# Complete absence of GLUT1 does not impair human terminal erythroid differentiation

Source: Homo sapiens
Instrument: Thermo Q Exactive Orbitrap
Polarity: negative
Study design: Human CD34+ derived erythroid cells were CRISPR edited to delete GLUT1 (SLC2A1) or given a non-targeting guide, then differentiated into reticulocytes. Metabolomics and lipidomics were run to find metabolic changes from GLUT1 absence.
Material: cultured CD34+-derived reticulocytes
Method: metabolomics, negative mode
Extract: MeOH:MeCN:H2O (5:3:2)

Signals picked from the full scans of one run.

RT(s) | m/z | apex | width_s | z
37 | 258.9130 | 1.5e5 | 1 | -
37 | 222.8676 | 1.3e5 | 1 | -
37 | 384.8771 | 1.3e5 | 1 | -
37 | 396.8953 | 1.2e5 | 1 | -
37 | 318.8484 | 1.1e5 | 1 | -
37 | 382.8802 | 1.1e5 | 1 | -
37 | 398.8928 | 1.0e5 | 1 | -
37 | 330.8665 | 9.3e4 | 1 | -
37 | 332.8638 | 9.0e4 | 1 | -
37 | 442.8357 | 7.6e4 | 1 | -
37 | 181.0707 | 8.3e6 | 2 | 1
37 | 179.0551 | 5.6e6 | 2 | 1
37 | 116.9710 | 4.2e6 | 2 | -
37 | 217.0477 | 1.8e6 | 2 | 1
37 | 118.9681 | 1.3e6 | 2 | -
37 | 119.0335 | 1.2e6 | 2 | 1
37 | 161.0444 | 1.2e6 | 2 | 1
37 | 225.0610 | 4.9e5 | 2 | -
37 | 280.9784 | 4.3e5 | 2 | -
37 | 198.9747 | 4.2e5 | 2 | -
37 | 131.0336 | 3.6e5 | 2 | -
37 | 184.9589 | 3.2e5 | 3 | -
37 | 163.0600 | 2.7e5 | 2 | -
37 | 340.9340 | 2.2e5 | 2 | -
37 | 326.9185 | 2.1e5 | 2 | -
37 | 252.9471 | 2.1e5 | 5 | -
37 | 157.0107 | 2.0e5 | 1 | -
37 | 171.0264 | 2.0e5 | 2 | -
37 | 245.0430 | 2.0e5 | 2 | -
37 | 359.1195 | 1.6e5 | 2 | 1
37 | 170.9432 | 1.5e5 | 3 | -
37 | 200.9718 | 1.4e5 | 2 | -
37 | 406.9246 | 1.3e5 | 2 | -
37 | 282.9755 | 1.1e5 | 3 | -
37 | 186.9560 | 1.1e5 | 2 | -
37 | 277.0327 | 9.1e4 | 2 | -
37 | 340.8954 | 8.5e4 | 1 | -
37 | 74.0231 | 8.5e4 | 3 | -
37 | 83.0122 | 7.6e4 | 1 | -
37 | 354.9111 | 7.2e4 | 2 | -
38 | 141.0155 | 6.9e6 | 7 | 1
38 | 126.9998 | 4.2e6 | 8 | -
38 | 101.0228 | 2.0e6 | 2 | 1
38 | 71.0122 | 1.8e6 | 2 | 1
38 | 113.0229 | 1.8e6 | 2 | 1
38 | 143.0337 | 8.5e5 | 2 | -
38 | 85.0279 | 4.0e5 | 2 | -
38 | 346.0557 | 2.8e5 | 2 | -
38 | 73.0279 | 2.5e5 | 2 | -
38 | 239.0768 | 1.5e5 | 2 | -
38 | 209.0660 | 1.2e5 | 3 | -
38 | 227.0767 | 1.2e5 | 2 | -
38 | 125.0230 | 9.4e4 | 1 | -
38 | 282.9576 | 9.3e4 | 2 | -
38 | 138.9999 | 9.0e4 | 1 | -
38 | 223.0194 | 6.0e5 | 7 | 1
38 | 348.9659 | 3.2e5 | 4 | -
38 | 362.9817 | 2.7e5 | 3 | -
38 | 334.9504 | 1.8e5 | 5 | -
38 | 156.9897 | 1.4e5 | 9 | -
38 | 430.9689 | 1.3e5 | 3 | 1
38 | 444.9847 | 1.2e5 | 3 | -
38 | 154.0610 | 1.2e5 | 3 | -
38 | 350.9628 | 9.6e4 | 3 | -
38 | 364.9782 | 8.6e4 | 3 | -
38 | 336.9473 | 7.1e4 | 5 | -
38 | 115.0386 | 7.0e4 | 3 | -
38 | 526.9876 | 6.8e4 | 2 | -
38 | 305.0229 | 5.4e5 | 7 | -
38 | 416.9534 | 8.2e4 | 5 | -
38 | 512.9718 | 8.0e4 | 3 | -
39 | 195.0865 | 1.9e5 | 2 | -
39 | 129.0543 | 1.3e5 | 2 | -
39 | 138.0547 | 9.9e4 | 1 | -
39 | 171.0419 | 8.1e4 | 2 | -
39 | 87.0436 | 7.9e4 | 3 | -
41 | 209.0036 | 6.4e5 | 8 | 1
41 | 128.0032 | 1.3e5 | 8 | -
41 | 238.9313 | 9.2e4 | 10 | -
41 | 320.9345 | 8.5e4 | 7 | -
41 | 291.0073 | 7.7e5 | 7 | 1
41 | 276.9915 | 6.4e5 | 6 | 1
41 | 373.0103 | 5.1e5 | 7 | 1
41 | 358.9948 | 4.8e5 | 6 | 1
41 | 262.9759 | 4.5e5 | 6 | -
41 | 194.9878 | 4.5e5 | 7 | -
41 | 344.9790 | 3.3e5 | 5 | 1
41 | 387.0261 | 3.3e5 | 7 | -
41 | 455.0135 | 2.2e5 | 6 | 1
41 | 440.9977 | 2.1e5 | 6 | 1
41 | 426.9819 | 1.4e5 | 5 | 1
41 | 523.0007 | 1.4e5 | 6 | 1
41 | 469.0289 | 1.4e5 | 6 | 1
41 | 537.0164 | 1.4e5 | 6 | 1
41 | 508.9848 | 1.1e5 | 5 | 1
41 | 388.9844 | 1.0e5 | 6 | 1
41 | 412.9665 | 9.1e4 | 5 | -
41 | 374.9686 | 9.1e4 | 5 | -
41 | 494.9694 | 7.9e4 | 4 | 1
41 | 402.9999 | 7.4e4 | 6 | -
41 | 306.9812 | 7.4e4 | 7 | -
41 | 470.9873 | 7.0e4 | 6 | 1
41 | 552.9904 | 6.9e4 | 6 | 1
43 | 112.9841 | 1.9e6 | 14 | 1
43 | 330.9635 | 1.9e5 | 6 | -
43 | 99.0049 | 8.2e4 | 14 | -
43 | 292.9657 | 6.9e4 | 6 | -
43 | 248.9601 | 2.4e5 | 7 | 1
43 | 316.9477 | 8.8e4 | 6 | -
44 | 180.9720 | 2.3e5 | 8 | 1
47 | 128.9582 | 7.3e4 | 13 | -
50 | 84.9891 | 1.1e5 | 22 | -
50 | 218.9493 | 1.2e5 | 13 | -
57 | 121.0281 | 1.5e5 | 10 | -
83 | 137.0231 | 7.1e4 | 10 | 1
89 | 134.8933 | 1.6e5 | 28 | -
100 | 494.1815 | 1.3e5 | 2 | -
101 | 203.0819 | 1.1e5 | 2 | 1
101 | 464.2071 | 2.3e5 | 2 | 1
102 | 157.0859 | 8.9e4 | 4 | 1
102 | 142.0650 | 5.4e5 | 2 | 1
102 | 186.0552 | 3.5e5 | 2 | -
102 | 237.1129 | 1.9e5 | 2 | 1
102 | 325.1657 | 1.2e5 | 3 | 1
102 | 460.1761 | 1.1e5 | 2 | -
102 | 182.0086 | 7.8e4 | 2 | -
103 | 221.0814 | 5.0e5 | 2 | 1
103 | 168.9883 | 2.3e5 | 2 | -
103 | 167.1067 | 2.2e5 | 2 | 1
103 | 211.0970 | 1.3e5 | 3 | 1
103 | 229.1441 | 9.0e4 | 3 | 1
103 | 297.1707 | 7.7e4 | 2 | 1
103 | 212.9786 | 6.9e4 | 2 | -
103 | 167.0191 | 6.8e4 | 3 | -
103 | 115.0750 | 7.0e5 | 2 | 1
103 | 171.1016 | 3.7e5 | 3 | 1
103 | 173.1173 | 1.5e5 | 3 | 1
103 | 245.1392 | 1.2e5 | 2 | 1
103 | 174.9551 | 1.2e5 | 14 | 1
103 | 188.9709 | 1.1e5 | 28 | 1
103 | 172.9932 | 9.7e4 | 24 | 1
103 | 158.9774 | 8.1e4 | 14 | 1
103 | 191.1069 | 7.4e4 | 2 | -
103 | 195.0655 | 7.3e4 | 2 | -
104 | 185.1174 | 9.6e4 | 5 | 1
105 | 329.1428 | 2.3e5 | 2 | -
105 | 277.1444 | 2.0e5 | 2 | 1
105 | 243.1599 | 8.1e4 | 2 | 1
105 | 327.1813 | 2.8e5 | 2 | 1
105 | 241.1442 | 9.7e4 | 3 | 1
107 | 299.0443 | 3.3e5 | 5 | -
107 | 199.1332 | 9.0e4 | 5 | 1
107 | 83.0235 | 1.1e5 | 61 | -
107 | 94.9791 | 7.1e4 | 55 | -
108 | 121.0281 | 2.9e5 | 3 | 1
108 | 129.0907 | 4.5e5 | 3 | 1
108 | 240.0768 | 2.5e5 | 6 | 1
108 | 221.0664 | 1.4e5 | 6 | -
108 | 307.0650 | 8.2e4 | 6 | 1
108 | 443.1414 | 6.8e4 | 5 | 1
109 | 239.0772 | 3.5e6 | 6 | 1
109 | 285.0830 | 8.3e5 | 6 | 1
109 | 242.1758 | 4.4e5 | 2 | 1
109 | 112.9842 | 4.2e5 | 11 | 1
109 | 275.0543 | 2.8e5 | 5 | 1
109 | 299.0986 | 1.8e5 | 6 | 1
109 | 197.0600 | 1.0e5 | 16 | 1
109 | 126.9999 | 2.3e5 | 9 | -
109 | 102.9553 | 7.0e4 | 9 | -
110 | 165.0397 | 2.0e6 | 3 | 1
110 | 149.0083 | 2.9e5 | 3 | 1
110 | 166.0393 | 2.0e5 | 3 | -
110 | 211.0457 | 1.4e5 | 3 | -
110 | 225.0615 | 9.8e4 | 3 | -
110 | 421.1868 | 7.7e4 | 2 | 1
111 | 223.0278 | 9.5e5 | 3 | 1
111 | 89.0228 | 3.1e5 | 15 | 1
111 | 241.0386 | 2.3e5 | 3 | -
111 | 224.0273 | 1.3e5 | 3 | 1
111 | 378.2414 | 8.7e4 | 9 | 1
111 | 221.1213 | 7.5e4 | 3 | -
111 | 144.0442 | 3.7e5 | 2 | 1
111 | 540.3305 | 2.8e5 | 3 | 1
111 | 554.3462 | 7.1e4 | 3 | 1
112 | 237.0980 | 8.7e4 | 9 | 1
113 | 297.1528 | 5.4e5 | 2 | 1
113 | 231.1749 | 2.7e5 | 2 | 1
113 | 151.0388 | 1.2e5 | 2 | -
113 | 265.1477 | 1.9e6 | 2 | 1
113 | 339.1810 | 3.0e5 | 2 | 1
113 | 247.1700 | 2.2e5 | 3 | 1
113 | 291.1601 | 1.6e5 | 2 | 1
113 | 138.0183 | 1.5e5 | 3 | 1
113 | 375.1578 | 1.2e5 | 2 | -
113 | 169.0859 | 1.0e5 | 2 | -
113 | 249.1493 | 1.0e5 | 2 | -
113 | 125.0957 | 9.0e4 | 2 | -
113 | 221.1177 | 5.1e6 | 2 | 1
113 | 289.1056 | 2.9e5 | 2 | 1
113 | 327.1808 | 9.2e4 | 4 | 1
113 | 279.0767 | 8.9e4 | 2 | -
113 | 146.9647 | 7.6e4 | 9 | -
113 | 303.1212 | 7.2e4 | 2 | -
114 | 279.1635 | 1.6e5 | 2 | 1
114 | 177.0910 | 9.5e4 | 2 | -
114 | 325.1658 | 8.3e4 | 4 | 1
114 | 309.1708 | 4.1e6 | 2 | 1
114 | 313.1647 | 8.4e4 | 2 | -
114 | 281.1756 | 8.2e4 | 3 | 1
114 | 377.1575 | 8.1e4 | 3 | 1
115 | 213.1489 | 1.7e5 | 3 | 1
115 | 215.1646 | 8.8e4 | 3 | 1
115 | 269.1757 | 3.5e5 | 2 | 1
115 | 353.2001 | 2.7e5 | 2 | -
115 | 162.0549 | 1.5e5 | 2 | -
115 | 199.1331 | 7.0e4 | 4 | -
115 | 311.1860 | 6.8e4 | 4 | 1
116 | 325.1841 | 1.3e6 | 2 | 1
116 | 117.9272 | 2.0e5 | 12 | 1
116 | 265.1807 | 1.4e5 | 3 | 1
116 | 397.2262 | 1.3e5 | 2 | 1
116 | 307.1548 | 1.4e5 | 2 | -
116 | 407.2801 | 1.0e5 | 2 | -
116 | 441.2521 | 6.9e4 | 2 | -
117 | 339.1996 | 1.1e6 | 2 | 1
117 | 361.1631 | 4.9e5 | 2 | 1
117 | 609.3406 | 3.9e5 | 2 | 1
117 | 378.1530 | 2.1e5 | 2 | -
117 | 599.3202 | 1.6e5 | 2 | 1
117 | 351.1342 | 1.5e5 | 2 | 1
117 | 291.1600 | 1.3e5 | 2 | 1
117 | 375.1787 | 1.1e5 | 2 | 1
117 | 293.1756 | 3.7e7 | 2 | 1
117 | 236.1049 | 5.4e6 | 2 | 1
117 | 221.1540 | 3.5e6 | 2 | 1
117 | 587.3586 | 2.1e6 | 2 | 1
117 | 220.1461 | 9.5e5 | 2 | -
117 | 329.1523 | 8.8e5 | 2 | 1
117 | 356.1714 | 5.2e5 | 2 | 1
117 | 393.1010 | 2.2e5 | 2 | 1
117 | 117.9272 | 1.8e5 | 6 | 1
117 | 337.2053 | 1.7e5 | 2 | 1
117 | 603.3537 | 1.3e5 | 2 | 1
117 | 114.9326 | 9.0e4 | 15 | -
117 | 362.0372 | 6.8e4 | 2 | -
117 | 473.2822 | 8.5e5 | 1 | 1
117 | 310.1739 | 5.5e5 | 2 | 1
117 | 277.1806 | 3.5e5 | 2 | 1
117 | 209.1539 | 2.6e5 | 2 | 1
118 | 217.0863 | 2.0e6 | 2 | 1
118 | 317.1787 | 3.5e5 | 2 | 1
118 | 464.3142 | 1.7e5 | 4 | 1
118 | 381.2315 | 1.0e5 | 2 | 1
118 | 353.1556 | 9.1e4 | 2 | -
118 | 235.1699 | 8.4e4 | 3 | 1
118 | 297.0468 | 5.3e5 | 2 | -
118 | 255.0790 | 4.1e5 | 2 | 1
118 | 263.1650 | 1.1e5 | 2 | -
118 | 298.0458 | 9.7e4 | 2 | -
118 | 299.0435 | 7.1e4 | 2 | -
119 | 351.0724 | 1.5e5 | 2 | 1
119 | 215.0507 | 7.3e4 | 2 | 1
119 | 365.0880 | 6.7e4 | 2 | -
119 | 364.2493 | 1.5e5 | 2 | 1
120 | 143.1064 | 1.5e7 | 2 | 1
120 | 473.4026 | 2.2e5 | 2 | 1
120 | 211.0944 | 1.2e5 | 2 | 1
120 | 225.1102 | 9.5e4 | 2 | -
120 | 193.0861 | 8.0e4 | 2 | -
120 | 239.0591 | 3.0e7 | 2 | 1
120 | 223.0276 | 2.2e7 | 2 | 1
120 | 240.0580 | 3.7e6 | 2 | 1
120 | 224.0273 | 2.9e6 | 2 | 1
120 | 265.1807 | 1.4e6 | 2 | 1
120 | 247.1699 | 6.1e5 | 2 | 1
120 | 91.0206 | 3.5e5 | 2 | -
120 | 149.0081 | 1.7e5 | 2 | -
120 | 74.9893 | 1.6e5 | 1 | -
120 | 313.0784 | 1.4e5 | 2 | 1
120 | 826.5600 | 1.3e5 | 7 | 1
120 | 747.5658 | 1.3e5 | 7 | 1
120 | 243.0530 | 1.2e5 | 2 | -
120 | 249.1857 | 1.0e5 | 2 | -
120 | 285.0649 | 9.1e4 | 2 | -
120 | 227.0215 | 7.6e4 | 2 | -
120 | 219.1748 | 6.7e4 | 2 | -
120 | 810.5290 | 1.1e6 | 8 | 1
120 | 249.1128 | 1.9e5 | 2 | 1
120 | 834.5289 | 1.9e5 | 7 | 1
120 | 836.5442 | 1.4e5 | 8 | 1
120 | 808.5134 | 1.4e5 | 5 | 1
120 | 804.5760 | 1.4e5 | 8 | 1
120 | 802.5600 | 9.5e4 | 6 | -
120 | 838.5593 | 7.4e4 | 8 | -
121 | 259.1370 | 8.6e4 | 2 | -
121 | 245.1212 | 7.7e4 | 1 | -
121 | 463.2310 | 6.9e4 | 2 | 1
121 | 177.0910 | 6.9e4 | 2 | -
122 | 395.2435 | 1.9e7 | 2 | 1
122 | 431.2202 | 2.1e6 | 2 | 1
122 | 458.2394 | 7.8e5 | 2 | 1
122 | 135.0656 | 7.0e4 | 1 | -
122 | 465.3040 | 4.2e5 | 1 | 1
122 | 393.2283 | 4.1e5 | 2 | 1
122 | 241.1441 | 2.7e5 | 2 | 1
122 | 197.1538 | 9.3e4 | 2 | 1
122 | 169.1223 | 8.1e4 | 4 | -
122 | 223.1333 | 1.7e6 | 2 | 1
122 | 239.1284 | 1.4e6 | 2 | 1
122 | 195.1381 | 6.9e5 | 2 | 1
122 | 263.1650 | 3.5e5 | 2 | 1
122 | 154.0623 | 6.9e4 | 2 | -
123 | 351.2174 | 8.8e5 | 2 | 1
123 | 249.1492 | 7.0e5 | 2 | 1
123 | 227.1648 | 1.0e5 | 3 | 1
123 | 387.1942 | 7.2e4 | 2 | -
124 | 453.2708 | 2.6e5 | 6 | 1
124 | 209.1539 | 2.6e5 | 2 | 1
124 | 241.1805 | 7.9e4 | 3 | -
124 | 375.2933 | 1.5e6 | 4 | 1
124 | 389.3091 | 1.4e6 | 3 | -
124 | 371.0656 | 7.3e5 | 2 | 1
124 | 134.8932 | 7.3e5 | 9 | -
124 | 351.2028 | 3.8e5 | 5 | -
124 | 309.1708 | 2.5e5 | 2 | -
124 | 297.0470 | 2.2e5 | 2 | -
124 | 519.3902 | 2.1e5 | 3 | 1
124 | 136.8902 | 2.1e5 | 10 | -
124 | 487.4185 | 1.4e5 | 1 | -
124 | 467.2862 | 1.3e5 | 6 | 1
124 | 167.0189 | 1.2e5 | 2 | -
124 | 750.5442 | 1.1e5 | 11 | -
124 | 470.2608 | 8.0e4 | 3 | 1
124 | 687.5781 | 7.2e4 | 3 | 1
124 | 311.2228 | 7.1e4 | 2 | -
124 | 157.1221 | 5.8e6 | 1 | 1
124 | 211.1332 | 4.9e5 | 1 | 1
124 | 255.1962 | 1.5e5 | 1 | -
124 | 135.8934 | 8.5e4 | 10 | -
124 | 446.1702 | 7.5e4 | 3 | -
125 | 685.4534 | 3.8e5 | 2 | 1
125 | 313.1577 | 3.7e5 | 2 | 1
125 | 365.1639 | 2.2e5 | 16 | -
125 | 233.1902 | 1.7e5 | 1 | -
125 | 325.1845 | 1.3e5 | 2 | 1
125 | 311.1677 | 1.3e5 | 2 | -
125 | 661.3631 | 1.2e5 | 2 | 1
125 | 751.5745 | 9.3e4 | 2 | -
125 | 339.1994 | 6.9e4 | 2 | -
125 | 277.1805 | 2.7e8 | 2 | 1
125 | 377.1060 | 8.1e5 | 1 | 1
125 | 205.1587 | 3.3e5 | 2 | 1
125 | 217.1591 | 1.1e5 | 2 | -
125 | 291.1599 | 1.1e5 | 2 | -
125 | 607.4767 | 9.8e4 | 2 | 1
125 | 69.4204 | 8.9e4 | 2 | -
125 | 322.1652 | 8.1e4 | 1 | -
125 | 175.1120 | 7.5e4 | 2 | -
126 | 275.1652 | 6.4e5 | 2 | 1
126 | 312.1491 | 2.2e5 | 2 | -
126 | 577.3505 | 1.2e5 | 3 | -
126 | 583.3852 | 8.1e4 | 2 | 1
126 | 419.1512 | 1.2e5 | 3 | 1
127 | 225.1491 | 2.1e5 | 2 | 1
127 | 74.9891 | 5.1e5 | 1 | -
127 | 263.1651 | 4.1e5 | 2 | 1
127 | 377.2333 | 7.5e4 | 1 | -
127 | 313.0783 | 2.6e7 | 1 | 1
127 | 91.0205 | 1.1e7 | 2 | 1
127 | 297.0468 | 6.9e6 | 1 | -
127 | 298.0458 | 1.2e6 | 1 | -
127 | 299.0436 | 8.8e5 | 1 | -
127 | 92.0200 | 5.7e5 | 1 | 1
127 | 316.0743 | 4.5e5 | 1 | 1
127 | 247.1700 | 2.4e5 | 2 | 1
127 | 289.1809 | 2.2e5 | 2 | 1
127 | 349.0550 | 1.7e5 | 1 | 1
127 | 149.0081 | 1.6e5 | 1 | -
127 | 317.0710 | 1.3e5 | 2 | -
127 | 92.9997 | 1.2e5 | 1 | -
127 | 300.0429 | 1.2e5 | 1 | -
127 | 429.2133 | 1.1e5 | 4 | -
127 | 446.1702 | 8.3e4 | 3 | 1
127 | 359.0838 | 7.2e4 | 2 | -
127 | 323.1863 | 7.2e4 | 2 | -
128 | 231.1749 | 3.6e5 | 2 | 1
128 | 391.2871 | 7.3e4 | 3 | 1
128 | 227.1647 | 1.1e5 | 3 | 1
129 | 171.1379 | 3.9e6 | 2 | 1
129 | 329.1608 | 4.0e5 | 2 | 1
129 | 375.1664 | 1.9e5 | 2 | 1
129 | 365.1376 | 1.4e5 | 2 | 1
129 | 389.1821 | 1.0e5 | 2 | 1
129 | 501.4343 | 1.8e5 | 2 | 1
129 | 225.0246 | 1.1e5 | 5 | -
129 | 241.0386 | 7.4e4 | 3 | -
130 | 271.2278 | 4.4e5 | 3 | 1
130 | 295.2276 | 1.5e5 | 3 | 1
131 | 269.2120 | 4.9e5 | 3 | 1
132 | 351.2027 | 7.1e5 | 19 | 1
